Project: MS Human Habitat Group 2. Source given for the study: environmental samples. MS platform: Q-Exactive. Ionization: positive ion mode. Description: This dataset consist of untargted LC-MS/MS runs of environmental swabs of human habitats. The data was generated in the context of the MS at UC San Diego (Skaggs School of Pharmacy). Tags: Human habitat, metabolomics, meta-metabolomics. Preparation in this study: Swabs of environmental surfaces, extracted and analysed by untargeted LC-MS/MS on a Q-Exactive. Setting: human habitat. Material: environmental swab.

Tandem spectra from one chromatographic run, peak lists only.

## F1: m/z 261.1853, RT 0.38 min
top: 261.1846; 149.0233
mid: 238.2966; 219.9637; 210.1285; 205.1244; 147.1472; 139.8993; 116.0539
low: 89.9101

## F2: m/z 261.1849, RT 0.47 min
top: 261.1848
high: 149.0234
mid: 205.1243; 116.0537
low: 235.7409

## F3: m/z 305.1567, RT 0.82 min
top: 305.1566
low: 177.0544; 155.0360; 127.0392; 123.0443; 103.0404; 99.0455; 86.0968; 85.0290; 84.0456

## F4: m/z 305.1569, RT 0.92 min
top: 305.1566
low: 245.1313; 187.0980; 177.0543; 137.0608; 127.0390; 123.0438; 103.0393; 102.0926; 86.0970; 85.0289; 84.0457

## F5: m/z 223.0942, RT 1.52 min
top: 223.0940
low: 207.1380; 207.0997; 205.0847; 200.9728; 177.0910; 176.0704; 165.0911; 155.9753; 149.0961; 135.0802; 123.0805; 121.1013; 121.0649; 119.0859; 111.0810; 109.0650; 107.0859; 105.0703; 99.0445; 95.0496; 93.0704

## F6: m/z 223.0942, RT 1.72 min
top: 223.0940
mid: 207.1380; 205.1222; 205.0879; 201.0462; 165.0909; 149.0960; 147.0805; 145.1012; 136.1121; 123.0820; 121.1028; 121.0650; 119.0856; 111.0808; 109.0662; 107.0859; 99.0445; 95.0496; 87.0446; 86.0970; 85.0654

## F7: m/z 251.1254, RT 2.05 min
top: 251.1293
mid: 217.1227; 191.1063; 175.1115; 173.0985; 169.1246; 159.0803; 145.1012; 135.0804; 133.1013; 125.0613; 123.0820; 111.0805; 109.0651; 107.0858; 105.0702; 99.0444; 95.0505; 93.0704; 86.0970; 85.0653; 81.0704

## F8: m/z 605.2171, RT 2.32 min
top: 605.2200
low: 590.1946; 445.1829; 397.1255; 249.1128; 189.0548; 181.0518; 167.0720; 129.1038; 123.0448; 120.0826; 116.0709; 110.0727; 86.0970; 84.0819; 84.0456

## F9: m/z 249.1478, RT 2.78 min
top: 249.1509
high: 231.1375; 191.1089; 159.0804; 133.1030; 125.0964; 123.0807; 109.0664
mid: 245.0691; 233.1534; 189.1301; 169.1221; 149.0982; 145.1030; 131.0873; 121.0665; 119.0857; 111.0807; 107.0871; 105.0714; 99.0456; 93.0714

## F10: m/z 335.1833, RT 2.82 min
top: 335.1824
low: 319.1580; 317.1778; 251.1251; 207.1375; 135.0820; 125.0960; 123.0805; 121.1013; 121.0651; 119.0857; 111.0819; 109.0651; 107.0859; 99.0444; 97.0651; 95.0859; 95.0495; 93.0704; 91.0546; 85.0654; 81.0704

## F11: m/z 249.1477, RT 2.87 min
top: 249.1504
high: 191.1064; 163.1118; 159.0804; 145.1009; 109.0650; 107.0858
mid: 233.1535; 231.1379; 231.1014; 189.1272; 187.0751; 173.0960; 161.0959; 133.1012; 131.0856; 123.0805; 119.0857; 105.0701; 99.0444; 95.0496; 93.0704

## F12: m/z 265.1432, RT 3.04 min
top: 265.1417
high: 249.1478; 231.1378; 135.0804; 123.0806; 109.0651; 107.0858; 99.0444; 95.0496; 93.0704
mid: 249.1116; 247.1368; 205.1253; 191.1064; 161.0960; 149.0960; 147.0804; 145.1009; 121.1014; 119.0858; 109.1014; 95.0860

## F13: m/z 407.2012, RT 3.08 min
top: 407.2023
mid: 389.1931; 251.1248; 133.0858; 125.0963; 123.0806; 109.0651; 107.0857; 99.0444; 97.0652; 89.0603
low: 309.1677; 181.0500; 165.0908; 149.0964; 135.0804; 121.1013; 95.0859; 95.0494; 93.0702; 85.0653; 81.0705

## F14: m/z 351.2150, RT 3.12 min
top: 351.2201
mid: 99.0445
low: 333.2097; 251.1254; 235.0944; 167.1089; 165.0910; 153.0909; 149.0963; 135.0804; 133.1028; 127.0756; 125.0962; 123.0806; 111.0807; 109.0652; 107.0858; 95.0860; 95.0496; 93.0704; 85.0654; 81.0705

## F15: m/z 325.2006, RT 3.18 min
top: 325.2034; 137.0596; 99.0444
high: 307.1950; 251.1615; 181.0495; 163.0752; 153.0909; 149.0961; 137.0960; 135.0804; 133.1012; 125.0963; 123.0806; 119.0857; 109.0650; 107.0858; 97.0652; 95.0860; 95.0495; 93.0703; 81.0704

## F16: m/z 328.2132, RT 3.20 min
top: 137.0599; 127.0754; 125.0963; 123.0805; 109.0651; 107.0859; 99.0444; 95.0859; 95.0496; 93.0703; 81.0705
high: 167.1063; 163.0752; 153.0910; 139.0756; 137.0962; 121.1013; 119.0857; 111.0808; 109.1014; 97.0652; 83.0497

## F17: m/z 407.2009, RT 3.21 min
top: 389.1918; 335.1818; 125.0963; 123.0805; 109.0652; 107.0858; 99.0444
high: 391.2099; 201.1274; 165.0906; 163.1136; 153.0907; 135.0806; 127.0755; 119.0855; 101.0602; 97.0652; 95.0860; 95.0495; 93.0702; 83.0496; 81.0704

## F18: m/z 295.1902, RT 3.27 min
top: 295.1929; 209.1170; 127.1119; 125.0963; 125.0599; 115.0392; 111.0807; 109.0651; 99.0808; 99.0444; 97.0288
high: 277.1837; 237.0906; 149.0961; 133.1013; 133.0496; 123.0806; 121.1013; 107.0858; 95.0858; 95.0495; 93.0703

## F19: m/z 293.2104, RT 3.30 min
top: 249.1094; 127.1118; 125.0962; 123.0806; 107.0858; 99.0808; 99.0444; 95.0860
high: 275.2046; 237.0907; 209.1171; 189.1273; 155.1065; 149.0960; 147.1168; 133.1011; 133.0494; 127.0754; 125.0598; 121.1013; 105.0702; 93.0703

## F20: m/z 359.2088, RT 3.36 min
top: 295.1905; 209.1170; 181.0496; 167.0703; 143.0703; 125.0962; 109.0651; 99.0445; 83.0861
high: 359.2118; 279.1954; 245.1422; 125.0600; 123.0806; 121.0650; 111.0807; 107.0871; 97.1026; 97.0652; 95.0860; 93.0714; 81.0713

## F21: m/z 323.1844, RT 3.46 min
top: 323.1822
high: 135.0804; 109.0650; 99.0445; 93.0703; 91.0547; 86.0970
mid: 289.1836; 233.1653; 153.0910; 149.0960; 133.1013; 125.0961; 123.0806; 119.0856; 109.1015; 107.0858; 97.0652; 95.0860; 95.0496; 83.0497; 81.0705

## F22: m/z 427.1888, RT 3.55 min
top: 427.1929
mid: 275.1278; 189.1144; 177.0546; 151.0390; 149.0962; 139.0753; 127.0755; 125.0962; 123.0806; 123.0442; 121.1014; 111.0807; 109.0651; 107.0859; 99.0444; 95.0860; 95.0496; 93.0703; 89.0602; 85.0653; 83.0498

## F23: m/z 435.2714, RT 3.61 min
top: 417.2621; 377.2303; 335.1826; 173.1174; 167.0703; 125.0961; 109.1014; 107.0858
high: 275.1480; 217.1460; 209.0809; 181.0492; 155.1064; 149.0962; 149.0595; 123.0805; 121.0648; 109.0653; 99.0446; 95.0859; 95.0495; 93.0703

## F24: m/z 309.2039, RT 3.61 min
top: 309.2085
high: 291.1997; 205.1223; 163.1116; 137.0597; 127.1118; 125.0962; 123.0805; 121.1014; 109.0651; 107.0858; 99.0444; 93.0703
mid: 209.1530; 133.0649; 127.0755; 109.1014; 107.0495; 105.0702; 95.0860; 85.0653; 81.0704

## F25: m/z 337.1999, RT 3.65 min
top: 337.1987
mid: 319.1946; 279.2405; 234.1830; 212.2011; 126.0528; 125.0962; 123.0806; 109.0652; 107.0859; 99.0444; 95.0860; 93.0704; 81.0705
low: 153.0908; 151.0755; 135.0802; 133.1012; 119.0855; 109.1014; 97.0653; 95.0495

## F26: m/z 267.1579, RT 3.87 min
top: 267.1563
mid: 249.1484; 233.1536; 231.1376; 209.1168; 149.0960; 133.1010; 125.0961; 123.0805; 121.1013; 119.0857; 111.0807; 109.1014; 109.0650; 107.0858; 99.0444; 97.0653; 95.0860; 95.0496; 93.0704; 85.0653; 81.0704

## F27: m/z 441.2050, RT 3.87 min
top: 441.2077
mid: 245.0696; 153.0910; 149.0960; 143.1066; 135.0805; 133.1012; 125.0962; 123.0805; 121.1026; 119.0856; 111.0808; 109.1015; 109.0652; 107.0859; 99.0443; 97.1016; 97.0652; 95.0859; 95.0494; 93.0703; 81.0705

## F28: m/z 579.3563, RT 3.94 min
top: 579.3509
mid: 561.3422; 463.2701; 227.1311; 167.0703; 125.0961; 109.0651; 107.0858; 99.0456; 95.0869; 93.0702; 89.0601
low: 437.2584; 379.2146; 191.0729; 181.0521; 151.0772; 133.0860; 123.0809; 109.1027; 95.0505; 83.0505

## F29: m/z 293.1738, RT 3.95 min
top: 293.1775
high: 275.2048; 149.0961; 147.1168; 133.1012; 127.1119; 125.0962; 125.0599; 123.0821; 121.1013; 119.0856; 109.1027; 109.0651; 107.0858; 105.0702; 99.0808; 99.0444; 95.0859; 93.0703; 81.0704
mid: 145.1013; 135.0806

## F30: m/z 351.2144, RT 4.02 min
top: 351.2142
mid: 333.2109; 151.1136; 135.0804; 125.0961; 123.0806; 121.1013; 119.0858; 111.0807; 109.1027; 109.0651; 107.0870; 99.0445; 95.0860; 93.0705; 81.0704
low: 183.1040; 167.1068; 153.0930; 149.0980; 113.0964; 85.0654

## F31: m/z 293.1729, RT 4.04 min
top: 151.1117; 149.0961; 147.1167; 127.1118; 123.0806; 121.1012; 119.0857; 109.1015; 109.0651; 107.0859; 99.0809; 99.0445; 95.0860; 93.0704; 81.0704
high: 275.2048; 137.0960; 135.0804; 133.1012; 125.0977; 111.0807; 105.0714

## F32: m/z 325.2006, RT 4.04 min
top: 291.1943; 137.0597; 125.0963; 123.0805; 109.1015; 109.0651; 107.0871; 99.0819; 99.0444; 95.0859; 95.0496; 93.0703; 81.0704
high: 325.2047; 153.0930; 149.0962; 137.0961; 135.0806; 133.1030; 121.1029; 119.0858; 111.0819

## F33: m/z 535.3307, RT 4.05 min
top: 535.3278
mid: 401.2165; 335.1823; 137.0598; 125.0962; 107.0858
low: 517.3242; 477.2864; 419.2455; 393.2267; 379.2102; 309.1668; 227.1264; 149.0962; 133.1012; 119.0856; 111.0809; 109.0651; 95.0860; 95.0497; 93.0702; 81.0705

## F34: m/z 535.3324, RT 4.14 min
top: 535.3291
mid: 517.3223; 477.2853; 419.2419; 393.2259; 335.1839; 227.1260; 137.0598; 125.0963; 109.0652; 107.0858; 99.0447
low: 309.1688; 189.1131; 149.0960; 123.0808; 105.0702; 95.0859; 95.0498; 93.0704; 83.0861; 81.0706

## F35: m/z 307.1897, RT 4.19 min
top: 307.1933; 291.1997; 99.0444; 81.0704
high: 289.1845; 193.1220; 165.0910; 163.1115; 145.1012; 135.0806; 133.1011; 125.0963; 123.0805; 121.1013; 119.0857; 109.1015; 109.0651; 107.0859; 105.0702; 99.0808; 95.0860; 93.0703

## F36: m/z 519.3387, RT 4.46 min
top: 519.3346
mid: 461.2963; 149.0962; 125.0963; 123.0805; 121.1013; 119.0861; 109.1015; 109.0652; 107.0860; 99.0445; 95.0859; 93.0705; 89.0601; 85.0653; 83.0497; 81.0705
low: 227.1304; 133.1011; 111.0810; 97.1015; 95.0496

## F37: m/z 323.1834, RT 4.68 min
top: 323.1828
mid: 289.2207; 207.1382; 189.1270; 163.1115; 153.0909; 149.0961; 147.1168; 140.0394; 135.0806; 133.1029; 127.1120; 121.1013; 119.0857; 109.1015; 109.0651; 107.0858; 99.0809; 99.0445; 95.0859; 93.0703; 81.0704

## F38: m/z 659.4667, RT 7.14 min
top: 659.4669
mid: 491.2858; 419.2562
low: 492.2865; 420.2654; 267.9215; 260.7346; 214.0980; 133.0870; 117.0923; 99.0815; 89.0609; 87.0452

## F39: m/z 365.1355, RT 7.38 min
top: 365.1353
mid: 110.0721
low: 303.2365; 184.8904; 168.0554; 151.0979; 148.1221; 133.0876; 90.9778

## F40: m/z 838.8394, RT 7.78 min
top: 226.9511
high: 362.9317; 158.9638; 90.9770
mid: 816.8881; 430.9172; 294.9428; 286.9944; 216.9239; 184.0751; 89.0606; 80.9489
low: 769.1873; 747.3240; 739.8250; 163.1603; 122.9274; 83.0871

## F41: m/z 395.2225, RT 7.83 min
top: 256.8839
high: 350.8711; 238.8734
mid: 349.1925; 338.1642; 332.8590; 322.3141; 296.1534; 271.1701; 254.8922; 236.8816; 231.1268; 228.8927; 173.0122; 124.0884
low: 348.8805; 331.1818; 255.8889; 237.8793; 189.1154; 189.0074; 116.9728
